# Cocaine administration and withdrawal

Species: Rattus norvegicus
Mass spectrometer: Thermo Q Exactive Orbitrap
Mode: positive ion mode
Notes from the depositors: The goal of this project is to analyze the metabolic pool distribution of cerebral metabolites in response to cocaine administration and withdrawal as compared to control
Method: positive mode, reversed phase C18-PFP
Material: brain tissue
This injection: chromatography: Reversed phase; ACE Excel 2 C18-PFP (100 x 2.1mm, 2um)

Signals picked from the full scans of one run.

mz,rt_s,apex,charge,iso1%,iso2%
814.1,177,7.3e4,-,-,-
652.1,177,7.0e4,-,-,-
806.0,177,6.7e4,-,-,-
605.3,177,5.8e4,-,-,-
615.3,177,5.2e4,-,-,-
653.4,177,4.9e4,-,-,-
640.7,177,4.6e4,-,-,-
944.1,177,4.5e4,-,-,-
787.6,177,4.3e4,-,-,-
637.3,177,4.1e4,-,-,-
740.5,177,3.6e4,-,-,-
444.7,177,3.4e4,-,-,-
484.4,177,2.9e4,-,-,-
851.5,177,1.1e5,1,42,-
722.4,177,9.9e4,-,-,-
651.3,177,7.8e4,-,-,-
610.2,177,7.3e4,-,-,-
819.4,177,6.7e4,-,-,-
886.7,177,6.5e4,-,-,-
644.8,177,5.8e4,-,-,-
742.8,177,5.5e4,-,-,-
688.6,177,5.3e4,-,-,-
645.9,177,4.4e4,-,-,-
790.6,177,4.2e4,-,-,-
669.4,177,4.2e4,-,-,-
698.9,177,4.1e4,-,-,-
713.9,177,3.5e4,-,-,-
826.3,177,3.3e4,-,-,-
840.5,177,3.1e4,-,-,-
632.7,178,8.7e4,1,37,-
741.8,178,4.4e4,-,-,-
758.7,178,4.0e4,-,-,-
956.1,178,3.7e4,-,-,-
874.5,178,3.1e4,-,-,-
839.2,178,3.1e4,-,-,-
722.0,178,8.7e4,-,-,-
686.8,178,6.2e4,-,-,-
927.6,178,5.8e4,-,-,-
580.1,178,5.5e4,-,-,-
104.3,178,3.9e4,-,-,-
633.4,178,3.8e4,-,-,-
699.5,178,3.6e4,-,-,-
82.9,178,3.5e4,-,-,-
867.2,178,3.2e4,-,-,-
739.0,178,3.1e4,-,-,-
262.1,178,2.9e4,-,-,-
800.4,179,6.9e4,-,-,-
816.0,179,5.8e4,-,-,-
654.1,179,5.8e4,-,-,-
751.5,179,3.5e4,-,-,-
212.1,179,3.3e4,-,-,-
873.3,179,2.9e4,-,-,-
695.8,179,7.2e4,-,-,-
279.1,179,6.2e4,-,-,-
650.9,179,5.8e4,-,-,-
725.3,179,5.2e4,-,-,-
665.1,179,4.9e4,-,-,-
927.8,179,4.7e4,-,-,-
726.2,179,4.6e4,-,-,-
767.2,179,4.4e4,-,-,-
717.3,179,4.3e4,-,-,-
693.7,179,4.3e4,-,-,-
832.9,179,4.2e4,-,-,-
796.3,179,4.1e4,-,-,-
990.3,179,4.0e4,-,-,-
656.3,179,4.0e4,-,-,-
556.9,179,3.9e4,-,-,-
788.6,179,3.6e4,-,-,-
857.9,179,3.5e4,-,-,-
635.3,179,3.0e4,-,-,-
216.2,179,9.0e4,-,-,-
801.1,179,8.7e4,1,65,-
598.1,179,6.2e4,-,-,-
637.6,179,6.1e4,-,-,-
280.2,179,5.5e4,-,-,-
728.6,179,5.5e4,-,-,-
608.3,179,4.8e4,-,-,-
627.5,179,4.6e4,-,-,-
606.8,179,4.6e4,-,-,-
814.7,179,4.6e4,-,-,-
906.2,179,4.5e4,-,-,-
649.4,179,4.1e4,-,-,-
827.3,179,4.1e4,-,-,-
672.6,179,4.0e4,-,-,-
660.7,179,4.0e4,-,-,-
697.2,179,3.9e4,-,-,-
912.8,179,3.7e4,1,88,-
613.1,179,3.3e4,-,-,-
917.6,179,3.2e4,-,-,-
207.0,179,2.8e4,-,-,-
476.5,180,9.6e4,-,-,-
730.9,180,8.0e4,-,-,-
611.2,180,6.5e4,-,-,-
607.1,180,5.4e4,-,-,-
636.8,180,4.9e4,-,-,-
645.2,180,4.3e4,-,-,-
711.6,180,4.0e4,-,-,-
677.6,180,3.9e4,-,-,-
842.4,180,3.8e4,-,-,-
559.6,180,3.2e4,-,-,-
